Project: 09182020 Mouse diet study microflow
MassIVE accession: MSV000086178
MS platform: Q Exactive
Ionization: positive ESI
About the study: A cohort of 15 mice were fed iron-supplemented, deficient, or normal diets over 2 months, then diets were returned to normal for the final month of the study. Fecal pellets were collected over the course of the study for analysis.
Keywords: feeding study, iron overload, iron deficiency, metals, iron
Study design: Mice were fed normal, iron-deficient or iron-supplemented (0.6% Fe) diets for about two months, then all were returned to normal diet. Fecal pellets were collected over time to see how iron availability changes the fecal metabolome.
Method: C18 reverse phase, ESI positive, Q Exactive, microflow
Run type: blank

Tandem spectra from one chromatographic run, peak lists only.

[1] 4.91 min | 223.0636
1) 91.058 6
2) 91.886 2
3) 112.967 14
4) 117.946 3
5) 140.962 15
6) 149.024 6
7) 153.004 2
8) 158.972 14
9) 171.014 6
10) 176.981 49
11) 179.056 3
12) 181.987 10
13) 194.991 7
14) 197.067 3
15) 199.997 52
16) 207.031 10
17) 209.012 12
18) 210.991 4
19) 223.064 100

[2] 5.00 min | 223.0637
1) 79.903 3
2) 112.967 23
3) 140.962 35
4) 149.023 5
5) 153.003 7
6) 158.972 28
7) 171.014 12
8) 176.981 100
9) 179.056 4
10) 181.987 12
11) 194.991 12
12) 197.067 8
13) 199.997 100
14) 207.031 5
15) 220.082 3
16) 223.064 55

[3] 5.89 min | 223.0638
1) 91.058 5
2) 96.972 9
3) 112.967 36
4) 140.962 35
5) 149.023 6
6) 158.972 31
7) 176.981 59
8) 181.987 8
9) 194.992 7
10) 199.997 69
11) 207.032 6
12) 209.011 13
13) 223.064 100

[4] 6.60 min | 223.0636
1) 91.886 8
2) 96.973 14
3) 112.967 74
4) 130.978 11
5) 135.957 8
6) 140.962 99
7) 149.023 49
8) 158.972 58
9) 176.981 69
10) 177.055 9
11) 181.988 19
12) 194.990 11
13) 199.996 100
14) 209.011 8
15) 223.064 61

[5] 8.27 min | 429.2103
1) 90.977 100
2) 158.964 84
3) 226.952 87

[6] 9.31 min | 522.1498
1) 91.058 9
2) 149.045 17
3) 167.055 21
4) 221.084 4
5) 239.095 6
6) 281.051 18
7) 283.031 6
8) 299.062 100
9) 344.976 13
10) 359.029 6
11) 415.036 11
12) 503.108 3

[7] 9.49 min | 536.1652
1) 91.058 9
2) 149.045 20
3) 167.056 24
4) 221.084 4
5) 223.064 5
6) 225.043 4
7) 239.095 8
8) 281.051 17
9) 283.031 7
10) 299.062 100
11) 344.977 16
12) 359.029 8
13) 415.037 13
14) 503.107 5

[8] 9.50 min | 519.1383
1) 91.058 14
2) 149.045 22
3) 167.056 30
4) 221.084 4
5) 223.064 4
6) 225.043 6
7) 239.095 7
8) 266.998 2
9) 281.051 15
10) 283.030 9
11) 299.062 100
12) 344.977 18
13) 359.028 9
14) 415.037 12

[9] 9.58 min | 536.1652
1) 91.058 9
2) 149.045 20
3) 167.056 22
4) 221.084 4
5) 223.064 5
6) 225.043 4
7) 239.095 8
8) 281.051 15
9) 283.030 6
10) 299.062 100
11) 344.977 14
12) 359.029 8
13) 415.037 14
14) 503.108 6

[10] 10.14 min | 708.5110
1) 152.944 3
2) 261.107 3
3) 327.078 9
4) 383.140 29
5) 439.203 57
6) 456.416 4
7) 495.267 100
8) 518.301 3
9) 551.329 51
10) 559.644 4
11) 607.392 61
12) 663.349 2
13) 663.454 60
